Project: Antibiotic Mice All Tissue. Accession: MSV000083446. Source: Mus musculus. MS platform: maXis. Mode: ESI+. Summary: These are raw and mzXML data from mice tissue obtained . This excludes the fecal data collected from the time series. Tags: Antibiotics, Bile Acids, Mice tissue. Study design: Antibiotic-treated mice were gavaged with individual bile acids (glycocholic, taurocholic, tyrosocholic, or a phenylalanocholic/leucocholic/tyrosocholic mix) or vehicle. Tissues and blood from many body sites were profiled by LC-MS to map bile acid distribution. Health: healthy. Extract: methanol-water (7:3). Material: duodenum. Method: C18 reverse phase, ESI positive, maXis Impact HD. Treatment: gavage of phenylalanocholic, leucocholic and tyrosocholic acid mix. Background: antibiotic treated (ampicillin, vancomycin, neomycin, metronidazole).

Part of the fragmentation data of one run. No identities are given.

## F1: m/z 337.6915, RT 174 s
    (84.0851,48)
    (86.0975,17)
    (102.0594,18)
    (110.0748,13)
    (129.0985,100)
    (130.0927,13)
    (132.1019,12)
    (136.0644,14)
    (139.0798,14)
    (143.1163,36)
    (156.0709,11)
    (167.1183,12)
    (175.1079,19)
    (178.0520,12)
    (185.0899,15)
    (190.0259,12)
    (197.1245,13)
    (209.0850,16)
    (217.1027,11)
    (227.0995,17)
    (244.1313,13)
    (281.1083,15)

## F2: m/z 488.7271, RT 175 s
    (120.0802,100)
    (121.0844,12)
    (129.0670,5)
    (129.1055,5)
    (175.1204,7)
    (177.1018,19)
    (191.1204,10)
    (205.0960,12)
    (219.1079,9)
    (230.1470,5)
    (231.1119,5)
    (255.1452,24)
    (258.1204,5)
    (272.1677,15)
    (276.1317,23)
    (277.1382,4)
    (343.2021,23)
    (344.2030,4)
    (458.2309,16)

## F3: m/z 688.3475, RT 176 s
    (102.0523,21)
    (114.0546,9)
    (129.1004,16)
    (147.1099,19)
    (171.0730,9)
    (187.1051,8)
    (197.1239,8)
    (217.0849,9)
    (218.1501,62)
    (229.0842,47)
    (230.1155,9)
    (240.1367,8)
    (244.1279,8)
    (245.0768,73)
    (330.1320,23)
    (331.2394,11)
    (357.1927,8)
    (358.1274,100)
    (359.1300,21)
    (443.2144,10)
    (471.2141,19)
    (472.2238,9)

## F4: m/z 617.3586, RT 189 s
    (115.0868,12)
    (120.0810,15)
    (129.1046,21)
    (146.1211,13)
    (156.0758,17)
    (171.1167,13)
    (173.1304,16)
    (197.1303,15)
    (201.1216,18)
    (212.1025,12)
    (215.1323,17)
    (225.1236,16)
    (226.1244,21)
    (241.0839,16)
    (243.1277,13)
    (253.1672,20)
    (254.1603,16)
    (258.1086,16)
    (265.1195,13)
    (270.1429,13)
    (399.2287,19)
    (617.3609,100)

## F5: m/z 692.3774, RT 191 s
    (129.0981,8)
    (169.0897,8)
    (199.0677,14)
    (213.0879,15)
    (229.1535,11)
    (240.1340,20)
    (241.0779,17)
    (259.0916,24)
    (316.1155,23)
    (342.1269,75)
    (343.1099,9)
    (360.1383,47)
    (377.1393,38)
    (413.1241,23)
    (413.1637,100)
    (414.1718,20)
    (431.1360,10)
    (431.1711,35)
    (432.1697,10)
    (479.2588,23)
    (689.3392,10)
    (690.3413,18)

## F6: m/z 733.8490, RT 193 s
    (245.0729,11)
    (258.1020,11)
    (288.1173,11)
    (316.1123,89)
    (326.1611,10)
    (342.1268,11)
    (349.2061,17)
    (377.1449,11)
    (387.1496,100)
    (388.1493,34)
    (413.1628,27)
    (415.1750,10)
    (431.1742,9)
    (445.2286,16)
    (446.2329,9)
    (486.1670,12)
    (486.2086,25)
    (487.2167,13)
    (504.1948,14)
    (617.2729,13)
    (730.3603,15)
    (731.3641,10)

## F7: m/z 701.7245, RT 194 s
    (187.1079,7)
    (240.1342,23)
    (241.0839,22)
    (244.1217,8)
    (259.0878,8)
    (311.1661,7)
    (316.1074,7)
    (326.2104,7)
    (342.1282,74)
    (343.1272,10)
    (360.1376,38)
    (413.1672,100)
    (414.1768,14)
    (430.1383,10)
    (431.1730,37)
    (431.2323,6)
    (470.2678,6)
    (479.2602,18)
    (512.3256,7)
    (543.2332,10)
    (699.3173,7)
    (699.3682,12)

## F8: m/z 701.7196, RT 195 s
    (102.0575,12)
    (147.0741,10)
    (204.0924,10)
    (240.1282,27)
    (241.0899,19)
    (259.0947,20)
    (275.2092,10)
    (311.1790,11)
    (316.1141,13)
    (332.1388,12)
    (342.1328,100)
    (343.1370,18)
    (360.1418,44)
    (408.2233,11)
    (413.1694,80)
    (414.1713,19)
    (431.1791,29)
    (432.2062,11)
    (479.2316,11)
    (479.2628,13)
    (484.2548,9)
    (699.3745,11)

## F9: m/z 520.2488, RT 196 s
    (110.0724,17)
    (116.0768,20)
    (120.0783,37)
    (129.1016,45)
    (136.0742,23)
    (147.0746,22)
    (156.0735,18)
    (171.0744,17)
    (171.1133,20)
    (186.1306,18)
    (200.1397,100)
    (201.1388,23)
    (213.0961,15)
    (215.1422,24)
    (219.0804,20)
    (228.1374,67)
    (244.1033,15)
    (258.1110,28)
    (263.1402,25)
    (279.1369,22)
    (312.1887,17)
    (341.2197,22)

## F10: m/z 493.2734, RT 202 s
    (102.0550,12)
    (104.0516,9)
    (110.0741,10)
    (120.0779,10)
    (136.0764,18)
    (147.0787,8)
    (169.1275,10)
    (173.1284,16)
    (186.1217,10)
    (187.0997,8)
    (189.0830,8)
    (201.1171,13)
    (214.1857,13)
    (221.1142,9)
    (229.1463,12)
    (229.2074,8)
    (235.1022,10)
    (265.0786,13)
    (265.1216,10)
    (272.1649,10)
    (279.1267,19)
    (493.2736,100)

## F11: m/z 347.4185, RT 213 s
    (84.0778,16)
    (86.0954,15)
    (110.0694,100)
    (111.0670,8)
    (120.0782,58)
    (121.0833,12)
    (129.0990,33)
    (136.0743,8)
    (141.0992,14)
    (146.1193,7)
    (156.0735,62)
    (169.0952,24)
    (173.1259,32)
    (201.1202,8)
    (225.0960,11)
    (225.1634,8)
    (226.1497,11)
    (234.1338,11)
    (235.1111,9)
    (284.1248,13)
    (288.1432,8)
    (296.1300,15)

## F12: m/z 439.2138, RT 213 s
    (110.0695,65)
    (120.0791,51)
    (129.0998,56)
    (136.0723,19)
    (141.0980,21)
    (156.0746,100)
    (157.0928,14)
    (169.0928,33)
    (173.1229,22)
    (175.1164,14)
    (199.1053,19)
    (201.1220,14)
    (225.0908,25)
    (226.1142,20)
    (235.1145,23)
    (255.1361,14)
    (257.1273,14)
    (303.1136,16)
    (326.1801,14)
    (344.1424,22)
    (362.1510,33)
    (423.2332,16)

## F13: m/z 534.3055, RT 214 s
    (129.1042,43)
    (136.0730,33)
    (143.1061,15)
    (147.0708,21)
    (156.0711,19)
    (186.1094,17)
    (195.1089,20)
    (200.1359,17)
    (201.1210,35)
    (203.0996,100)
    (205.0931,18)
    (213.0832,20)
    (215.1339,18)
    (217.1038,17)
    (230.1142,24)
    (239.0916,17)
    (243.1345,19)
    (244.1289,20)
    (257.1205,20)
    (263.1320,25)
    (271.1393,24)
    (282.1405,16)

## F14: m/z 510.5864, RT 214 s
    (110.0670,41)
    (116.0725,19)
    (120.0787,25)
    (129.0983,48)
    (136.0747,100)
    (147.0818,19)
    (158.0965,20)
    (159.0958,16)
    (173.0879,24)
    (175.1225,44)
    (201.1201,27)
    (215.1430,28)
    (231.1012,19)
    (235.1123,18)
    (251.1527,20)
    (258.1104,17)
    (269.1232,16)
    (304.1627,26)
    (417.2455,33)
    (488.2852,52)
    (489.2879,21)
    (493.2571,17)

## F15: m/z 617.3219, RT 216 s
    (102.0573,42)
    (120.0829,45)
    (129.1006,76)
    (130.0524,37)
    (136.0756,39)
    (147.0774,48)
    (177.0544,94)
    (187.1047,60)
    (189.0909,39)
    (199.1820,41)
    (211.0921,43)
    (215.1396,62)
    (226.1510,37)
    (228.1324,44)
    (229.1517,100)
    (244.1377,47)
    (245.0772,41)
    (260.0930,73)
    (316.1578,44)
    (373.1723,48)
    (441.1852,41)
    (617.3127,43)

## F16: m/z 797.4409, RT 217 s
    (147.0753,10)
    (200.1391,7)
    (212.0789,8)
    (212.1036,40)
    (214.1141,21)
    (229.1536,6)
    (230.1111,6)
    (244.1284,7)
    (260.1649,14)
    (297.1878,6)
    (299.2124,6)
    (325.1866,33)
    (326.1874,11)
    (327.2045,6)
    (454.2367,8)
    (471.2563,100)
    (472.2604,30)
    (473.2622,6)
    (505.2919,7)
    (538.3140,6)
    (651.3947,13)
    (652.3868,9)

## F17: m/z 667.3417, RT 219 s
    (159.0754,20)
    (171.1110,9)
    (187.0683,23)
    (187.1082,16)
    (189.0853,9)
    (203.0956,9)
    (215.0968,10)
    (217.0749,11)
    (217.1191,14)
    (227.0615,55)
    (228.0712,9)
    (229.1448,11)
    (245.0691,42)
    (258.1078,14)
    (288.1124,23)
    (316.1101,100)
    (317.1084,15)
    (357.1725,10)
    (369.1400,12)
    (387.1445,62)
    (388.1553,14)
    (622.0195,13)

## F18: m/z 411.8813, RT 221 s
    (86.0924,16)
    (110.0684,37)
    (120.0789,45)
    (129.0983,100)
    (130.0871,28)
    (136.0761,20)
    (143.1112,16)
    (147.1106,18)
    (156.0735,20)
    (157.1321,18)
    (159.0923,19)
    (171.1092,15)
    (173.1280,14)
    (175.1179,23)
    (185.0928,20)
    (185.1247,24)
    (188.0740,36)
    (201.1251,46)
    (205.0967,18)
    (209.0909,20)
    (211.1485,19)
    (229.1519,18)

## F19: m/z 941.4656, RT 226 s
    (127.0300,3)
    (168.0639,3)
    (187.1220,3)
    (193.0946,3)
    (204.0876,11)
    (229.1590,3)
    (244.1271,6)
    (411.2855,3)
    (503.2450,5)
    (504.7630,4)
    (531.2099,5)
    (556.2994,5)
    (574.3216,8)
    (627.6353,4)
    (703.3713,6)
    (704.3726,6)
    (741.3474,31)
    (742.3525,22)
    (805.9022,4)
    (938.4482,7)
    (939.4562,4)
    (941.4624,100)

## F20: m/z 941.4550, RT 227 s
    (187.1055,9)
    (204.0891,11)
    (211.1437,38)
    (245.1136,12)
    (293.1100,14)
    (298.1775,15)
    (368.1447,9)
    (374.2088,19)
    (383.2665,9)
    (411.2627,23)
    (475.2428,9)
    (503.2470,52)
    (504.2485,13)
    (531.2033,15)
    (560.2676,9)
    (574.3184,14)
    (685.3635,9)
    (703.3634,8)
    (741.3441,100)
    (742.3501,38)
    (760.3846,9)
    (941.4462,43)

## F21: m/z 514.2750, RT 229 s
    (110.0709,60)
    (116.0669,19)
    (120.0797,47)
    (129.1012,100)
    (130.0474,19)
    (136.0743,56)
    (143.1160,83)
    (148.0599,25)
    (156.0753,20)
    (157.1374,19)
    (171.1102,73)
    (173.1249,41)
    (183.1479,19)
    (201.1199,37)
    (213.0838,21)
    (215.1085,22)
    (215.1392,24)
    (229.1523,28)
    (235.1120,27)
    (284.1920,65)
    (442.2721,47)
    (443.2744,27)

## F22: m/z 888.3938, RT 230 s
    (129.1003,10)
    (174.0603,5)
    (186.1261,6)
    (204.0846,5)
    (214.1192,3)
    (215.1346,3)
    (262.1216,4)
    (273.1502,8)
    (288.0992,22)
    (289.1066,4)
    (300.1247,4)
    (310.1753,10)
    (367.1968,14)
    (402.2079,3)
    (407.1761,6)
    (420.2206,5)
    (435.1698,21)
    (436.1641,4)
    (454.2304,13)
    (455.2415,5)
    (522.2089,8)
    (888.3952,100)

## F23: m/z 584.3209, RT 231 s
    (120.0785,15)
    (129.1013,39)
    (143.1109,14)
    (173.1259,16)
    (183.1467,71)
    (185.1644,20)
    (197.1295,18)
    (199.0999,15)
    (201.1197,22)
    (211.1423,100)
    (217.1279,21)
    (227.0845,15)
    (229.1184,15)
    (229.1492,32)
    (243.1358,14)
    (261.1497,24)
    (308.1979,21)
    (479.2530,66)
    (479.7506,37)
    (480.7421,15)
    (557.9996,14)
    (582.3057,16)

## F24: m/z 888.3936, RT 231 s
    (101.0716,8)
    (129.1041,16)
    (186.0710,10)
    (186.0886,10)
    (186.1299,12)
    (204.0862,8)
    (215.1271,10)
    (229.1569,14)
    (230.1590,8)
    (244.1306,9)
    (273.1628,11)
    (288.1041,22)
    (310.1652,9)
    (367.2006,15)
    (367.2355,8)
    (420.2195,9)
    (435.1516,16)
    (453.1737,8)
    (454.2302,10)
    (625.2966,9)
    (626.2940,8)
    (888.3823,100)

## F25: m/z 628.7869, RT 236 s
    (105.0655,26)
    (116.0717,24)
    (120.0852,17)
    (129.0994,19)
    (130.0939,11)
    (147.1118,23)
    (171.0763,11)
    (181.0650,14)
    (187.1082,18)
    (188.1102,11)
    (199.0710,23)
    (201.1263,21)
    (215.1348,13)
    (216.0984,100)
    (217.1035,12)
    (244.1085,12)
    (258.1081,13)
    (278.1543,19)
    (345.1485,41)
    (427.2427,12)
    (522.2802,59)
    (523.2802,27)

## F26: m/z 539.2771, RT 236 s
    (86.0950,37)
    (102.0576,22)
    (104.0526,52)
    (110.0725,29)
    (120.0826,33)
    (129.1013,100)
    (136.0744,41)
    (156.0749,21)
    (159.0891,31)
    (159.1102,23)
    (173.1277,25)
    (183.1137,20)
    (185.1669,21)
    (186.1223,59)
    (199.1793,43)
    (201.1205,32)
    (213.0849,29)
    (247.1069,41)
    (283.1741,90)
    (284.1745,21)
    (529.2744,61)
    (530.2642,33)

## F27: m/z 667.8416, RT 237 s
    (86.0973,8)
    (116.0673,7)
    (132.1007,7)
    (147.0742,8)
    (155.0775,16)
    (186.0880,9)
    (198.1235,8)
    (201.1305,8)
    (203.1393,12)
    (226.1231,31)
    (229.1205,13)
    (229.1539,11)
    (244.1051,7)
    (257.1278,10)
    (357.2167,100)
    (358.1742,15)
    (358.2240,19)
    (383.2261,7)
    (566.7901,8)
    (602.3014,9)
    (602.8191,10)
    (667.8350,8)

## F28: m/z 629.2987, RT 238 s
    (86.0969,15)
    (101.0663,21)
    (104.0557,16)
    (120.0755,26)
    (129.1081,33)
    (130.0466,32)
    (136.0739,20)
    (146.0658,28)
    (147.0759,100)
    (155.0749,17)
    (174.0566,46)
    (217.0953,20)
    (226.1212,18)
    (229.1572,16)
    (234.1035,17)
    (234.1334,22)
    (242.1510,17)
    (260.1381,30)
    (288.0952,46)
    (289.1058,21)
    (326.1747,15)
    (357.1653,21)

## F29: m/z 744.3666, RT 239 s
    (201.1249,11)
    (213.1267,11)
    (229.1517,9)
    (247.1086,67)
    (248.1066,8)
    (249.1055,10)
    (260.0834,18)
    (283.1729,38)
    (331.1270,14)
    (384.1462,14)
    (397.1964,9)
    (402.1562,32)
    (497.2611,11)
    (515.2402,23)
    (516.2438,10)
    (529.2733,100)
    (530.2891,31)
    (531.2913,8)
    (553.3028,11)
    (584.3284,8)
    (614.3095,10)
    (628.3425,9)

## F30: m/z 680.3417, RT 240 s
    (129.1013,19)
    (136.0739,12)
    (143.1142,12)
    (147.0699,19)
    (156.0764,10)
    (159.0859,27)
    (173.1257,100)
    (183.1467,49)
    (185.1274,11)
    (201.1203,36)
    (205.1147,13)
    (211.1421,35)
    (213.1592,13)
    (229.1116,13)
    (229.1478,20)
    (253.1273,51)
    (254.1254,11)
    (302.1683,11)
    (503.2462,15)
    (580.2887,31)
    (580.7854,21)
    (581.7828,12)

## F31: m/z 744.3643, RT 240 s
    (187.0995,15)
    (204.0955,10)
    (211.1469,16)
    (215.1308,12)
    (229.1516,13)
    (247.1083,58)
    (248.1092,16)
    (270.1690,10)
    (283.1740,31)
    (284.1817,12)
    (316.1377,11)
    (357.1353,11)
    (402.1533,40)
    (470.2226,10)
    (514.2522,10)
    (515.2404,27)
    (529.2722,100)
    (530.2700,33)
    (553.2914,15)
    (614.3017,21)
    (628.3395,13)
    (741.3398,16)

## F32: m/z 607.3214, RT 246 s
    (86.0951,9)
    (129.0974,19)
    (129.1159,14)
    (130.0425,9)
    (130.0822,7)
    (147.0726,15)
    (155.0800,21)
    (156.0840,14)
    (183.1385,9)
    (199.1811,10)
    (201.1213,19)
    (203.1030,8)
    (211.1427,11)
    (213.1214,7)
    (229.1539,16)
    (244.1272,100)
    (245.1238,13)
    (263.0958,9)
    (263.1380,10)
    (286.1316,7)
    (534.2723,7)
    (605.3585,7)

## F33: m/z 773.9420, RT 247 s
    (462.2658,19)
    (463.2679,5)
    (480.2763,100)
    (481.2797,30)
    (482.2750,8)
    (498.2870,18)
    (499.2919,6)
    (516.2972,11)

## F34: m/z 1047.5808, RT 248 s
    (462.2550,14)
    (480.0814,14)
    (480.2596,100)
    (480.3036,31)
    (481.1974,13)
    (481.2678,32)
    (482.2638,11)
    (483.2639,12)
    (498.2697,16)
    (499.2880,17)
    (512.2460,12)
    (514.2729,16)
    (515.2695,12)
    (516.2842,42)
    (517.2842,10)
    (532.2714,20)
    (533.2742,11)
    (538.2545,18)
    (539.2738,12)
    (540.2612,15)
    (1031.5607,22)
    (1032.5400,23)

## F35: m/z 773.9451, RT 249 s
    (462.2671,21)
    (463.2718,6)
    (480.2781,100)
    (481.2812,29)
    (482.2793,9)
    (498.2886,22)
    (499.2930,6)
    (516.2993,9)

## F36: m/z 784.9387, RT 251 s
    (126.0205,4)
    (337.2495,5)
    (355.2587,5)
    (462.2602,16)
    (463.2708,8)
    (464.2737,7)
    (480.2745,100)
    (481.2121,4)
    (481.2767,36)
    (482.2845,7)
    (498.2878,29)
    (499.2844,12)
    (516.2967,10)
    (538.2771,71)
    (539.2798,17)
    (540.2731,7)

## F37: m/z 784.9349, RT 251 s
    (126.0206,4)
    (462.2686,18)
    (463.2812,8)
    (480.2806,100)
    (481.2845,32)
    (482.2714,6)
    (498.2897,22)
    (499.2979,8)
    (500.2963,5)
    (516.3140,12)
    (520.2711,7)
    (538.2870,50)
    (539.2910,15)
    (540.2853,8)

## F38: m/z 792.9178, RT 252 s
    (126.0173,8)
    (263.1281,8)
    (280.1615,5)
    (283.1750,5)
    (319.2394,5)
    (355.2664,8)
    (415.1922,5)
    (420.2403,5)
    (442.2039,5)
    (462.1920,5)
    (462.2711,22)
    (463.2730,13)
    (464.2573,13)
    (480.2776,100)
    (481.2459,11)
    (481.2860,34)
    (482.2700,15)
    (498.2812,15)
    (499.2852,6)
    (500.2230,8)
    (516.2974,6)
    (616.3011,6)

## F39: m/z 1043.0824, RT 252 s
    (462.2544,8)
    (463.2451,8)
    (480.2725,100)
    (481.2216,10)
    (481.2782,24)
    (498.2786,19)
    (498.3179,13)
    (499.3145,8)
    (516.2980,38)
    (517.3060,9)
    (538.2120,11)
    (538.2742,35)
    (538.2951,34)
    (539.2612,8)
    (539.3038,9)
    (539.3335,7)
    (540.2737,8)
    (914.5845,9)
    (1031.5704,47)
    (1032.5835,29)
    (1033.5627,21)
    (1033.6495,14)

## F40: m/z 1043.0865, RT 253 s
    (338.2561,6)
    (462.2701,27)
    (463.2739,5)
    (480.2775,100)
    (481.2769,37)
    (482.2877,18)
    (498.2900,48)
    (499.2908,8)
    (500.2903,7)
    (502.2526,5)
    (516.3151,25)
    (532.2869,10)
    (533.3340,13)
    (538.2830,66)
    (539.2845,20)
    (540.2543,8)
    (540.2922,6)
    (789.8685,6)
    (1031.6031,70)
    (1032.5964,42)
    (1033.6012,19)
    (1034.5950,21)

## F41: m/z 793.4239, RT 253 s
    (86.0954,6)
    (126.0278,8)
    (205.1000,6)
    (215.1013,6)
    (231.1268,6)
    (253.1103,7)
    (299.1382,7)
    (337.2539,14)
    (355.2672,9)
    (358.1808,6)
    (446.2181,6)
    (462.2614,55)
    (463.2719,21)
    (480.1792,8)
    (480.2149,7)
    (480.2784,100)
    (481.2805,37)
    (482.2726,18)
    (498.2937,29)
    (499.2697,10)
    (502.2281,6)
    (538.2792,14)

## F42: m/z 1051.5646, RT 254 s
    (462.2780,33)
    (463.2604,10)
    (480.2217,17)
    (480.2757,100)
    (481.2241,10)
    (481.2784,27)
    (482.2425,10)
    (482.2942,11)
    (498.2856,39)
    (499.2961,19)
    (516.2750,9)
    (516.3142,19)
    (517.3107,12)
    (532.3221,8)
    (538.2183,13)
    (538.2831,55)
    (539.2781,15)
    (540.2621,11)
    (1031.4869,8)
    (1031.5770,16)
    (1032.6080,15)
    (1033.5970,11)

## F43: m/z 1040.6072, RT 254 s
    (126.0265,4)
    (462.2704,16)
    (480.2758,100)
    (481.2807,24)
    (482.2855,6)
    (483.2858,5)
    (498.2921,19)
    (499.2941,8)
    (500.2823,6)
    (516.3093,15)
    (517.3068,6)
    (533.3328,5)
    (538.2756,34)
    (539.2764,8)
    (1031.5927,40)
    (1032.6080,21)
    (1033.5936,23)
    (1034.5863,5)

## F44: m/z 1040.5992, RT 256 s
    (462.2603,16)
    (480.2148,14)
    (480.2832,100)
    (481.2186,6)
    (481.2842,27)
    (482.2774,11)
    (498.2770,27)
    (498.3059,33)
    (499.3015,18)
    (516.3091,25)
    (517.2709,9)
    (530.2209,5)
    (532.2795,17)
    (538.2801,57)
    (539.2887,16)
    (548.8333,5)
    (784.4674,6)
    (1031.6021,62)
    (1032.5948,28)
    (1033.6050,16)
    (1034.6041,9)
    (1035.6423,7)

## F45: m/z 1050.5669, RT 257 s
    (204.0949,8)
    (462.2377,11)
    (462.2838,16)
    (478.2810,9)
    (480.2749,100)
    (481.2826,33)
    (482.2701,12)
    (498.2833,33)
    (499.2845,16)
    (516.2610,8)
    (516.3027,18)
    (532.2907,25)
    (533.1996,8)
    (533.3143,18)
    (536.2482,7)
    (538.2859,40)
    (539.2898,26)
    (1031.6058,24)
    (1032.6023,27)
    (1033.6230,9)
    (1047.1128,8)
    (1050.5824,12)

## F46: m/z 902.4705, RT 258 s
    (126.0260,6)
    (182.0941,5)
    (185.1609,5)
    (226.1161,8)
    (229.1539,5)
    (260.1225,6)
    (263.1497,5)
    (279.1361,7)
    (302.1425,6)
    (357.2122,100)
    (358.2127,20)
    (381.1955,5)
    (462.2678,18)
    (463.2794,7)
    (470.2775,8)
    (480.2838,19)
    (481.2883,9)
    (495.1942,6)
    (498.2852,9)
    (517.3303,7)
    (642.8491,5)
    (902.4623,8)

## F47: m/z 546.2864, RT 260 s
    (104.0541,12)
    (110.0727,9)
    (129.1016,11)
    (155.0768,29)
    (158.0967,14)
    (171.1075,9)
    (183.1449,20)
    (200.1349,8)
    (201.0896,8)
    (203.1199,100)
    (204.1258,16)
    (205.1018,11)
    (211.1475,10)
    (215.1321,8)
    (231.1166,12)
    (240.1743,9)
    (259.0877,14)
    (268.1591,11)
    (269.1673,8)
    (288.1376,8)
    (300.1259,12)
    (340.1566,8)

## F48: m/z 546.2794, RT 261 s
    (104.0523,24)
    (110.0726,11)
    (120.0812,8)
    (127.0870,12)
    (129.1008,19)
    (155.0801,34)
    (158.0988,22)
    (171.1098,5)
    (173.0927,8)
    (183.1500,14)
    (201.0859,9)
    (203.1204,100)
    (204.1215,14)
    (205.1201,5)
    (231.1111,10)
    (240.1699,7)
    (284.1224,5)
    (300.1295,13)
    (372.1771,6)
    (397.2053,7)
    (429.1678,5)
    (443.2092,5)

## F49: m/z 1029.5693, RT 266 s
    (126.0212,7)
    (462.2629,9)
    (478.2614,14)
    (480.2773,27)
    (481.2783,6)
    (496.2699,100)
    (497.2738,39)
    (498.2783,17)

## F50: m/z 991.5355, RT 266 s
    (126.0241,8)
    (187.1013,8)
    (187.1275,7)
    (230.1620,7)
    (263.1276,6)
    (371.2447,9)
    (371.3077,6)
    (460.2554,7)
    (478.2292,21)
    (478.2794,28)
    (479.2594,10)
    (480.2703,12)
    (496.0647,8)
    (496.1256,11)
    (496.2772,100)
    (497.2638,21)
    (497.3006,30)
    (498.1973,7)
    (498.2598,19)
    (498.2829,24)
    (499.2823,11)
    (868.5881,6)

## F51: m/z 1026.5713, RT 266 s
    (480.2657,10)
    (496.2697,100)
    (497.2761,23)
    (498.2785,16)
    (514.2841,5)
    (1011.5587,6)
    (1012.5669,4)

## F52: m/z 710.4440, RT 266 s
    (86.0969,4)
    (129.0969,5)
    (169.0912,4)
    (186.1251,13)
    (187.1074,5)
    (200.1413,5)
    (212.1035,11)
    (214.1154,100)
    (215.1191,15)
    (244.1272,5)
    (244.1601,37)
    (299.2068,30)
    (300.2115,6)
    (327.2000,61)
    (328.1999,7)
    (357.2463,7)
    (424.2520,4)
    (478.2681,6)
    (525.3204,4)
    (546.8405,4)
    (547.3470,6)
    (651.3666,5)

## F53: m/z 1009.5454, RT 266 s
    (343.1395,4)
    (355.2532,5)
    (359.1821,4)
    (462.2664,10)
    (478.2634,10)
    (479.2451,5)
    (480.2721,13)
    (482.2828,5)
    (496.1962,14)
    (496.2679,100)
    (497.2698,24)
    (498.1662,5)
    (498.2831,78)
    (499.2827,17)
    (500.2830,5)
    (513.2640,4)
    (518.2487,5)
    (946.7016,5)
    (992.5519,7)
    (993.5206,14)
    (994.5172,5)
    (994.5633,6)

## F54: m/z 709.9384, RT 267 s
    (186.1237,7)
    (212.1005,5)
    (214.1172,100)
    (215.1162,8)
    (244.1640,26)
    (245.1668,4)
    (282.1837,5)
    (299.2047,22)
    (300.2083,7)
    (311.1703,5)
    (325.1846,5)
    (327.2013,45)
    (328.2005,4)
    (357.2445,6)
    (424.2602,5)
    (524.2841,4)
    (546.8382,15)
    (547.3462,9)

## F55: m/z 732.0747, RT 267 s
    (120.0816,4)
    (227.1046,6)
    (229.1485,4)
    (244.1297,100)
    (245.1312,20)
    (300.1322,5)
    (315.1692,14)
    (316.1716,6)

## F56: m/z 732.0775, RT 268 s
    (120.0766,10)
    (136.0761,9)
    (147.0746,22)
    (182.0852,6)
    (185.0905,5)
    (187.1166,6)
    (215.1173,6)
    (227.0890,6)
    (227.1046,7)
    (229.1161,6)
    (229.1585,7)
    (243.1231,6)
    (244.1277,100)
    (245.1304,11)
    (315.1639,10)
    (457.7349,5)
    (462.2646,5)
    (463.2826,6)
    (478.2713,6)
    (554.2555,6)
    (582.2454,5)
    (586.2909,5)

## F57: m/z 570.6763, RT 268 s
    (126.0205,33)
    (159.1160,12)
    (171.1138,11)
    (199.1846,12)
    (221.1290,35)
    (227.1698,14)
    (236.0589,67)
    (319.2429,49)
    (337.2419,13)
    (365.2835,20)
    (393.2761,30)
    (411.2849,64)
    (412.2831,24)
    (429.2979,11)
    (500.2810,77)
    (501.2811,17)
    (518.2900,83)
    (519.2833,18)
    (520.2933,11)
    (536.3008,100)
    (537.3082,37)
    (538.3079,14)

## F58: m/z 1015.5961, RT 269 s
    (337.2538,10)
    (462.2666,100)
    (463.2705,30)
    (464.2743,17)
    (480.2766,73)
    (481.2814,19)
    (482.2773,8)
    (498.2847,61)
    (499.2903,20)
    (500.2888,5)
    (516.2972,27)
    (517.3011,8)

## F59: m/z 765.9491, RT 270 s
    (337.2524,10)
    (462.2634,100)
    (463.2657,31)
    (464.2674,19)
    (480.2680,67)
    (481.2724,21)
    (482.2695,5)
    (498.2805,60)
    (499.2837,21)
    (500.2859,6)
    (516.2865,31)
    (517.2953,9)

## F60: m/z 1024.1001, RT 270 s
    (462.2679,31)
    (463.2701,12)
    (464.2792,6)
    (480.2816,55)
    (481.2901,13)
    (482.2849,5)
    (498.2896,95)
    (499.2924,32)
    (500.2987,13)
    (516.2225,5)
    (516.2989,100)
    (517.3129,28)
    (518.3016,14)
    (519.2924,5)
    (1013.6127,5)
    (1015.6122,36)
    (1016.6136,20)
    (1017.6243,9)
    (1018.5889,5)
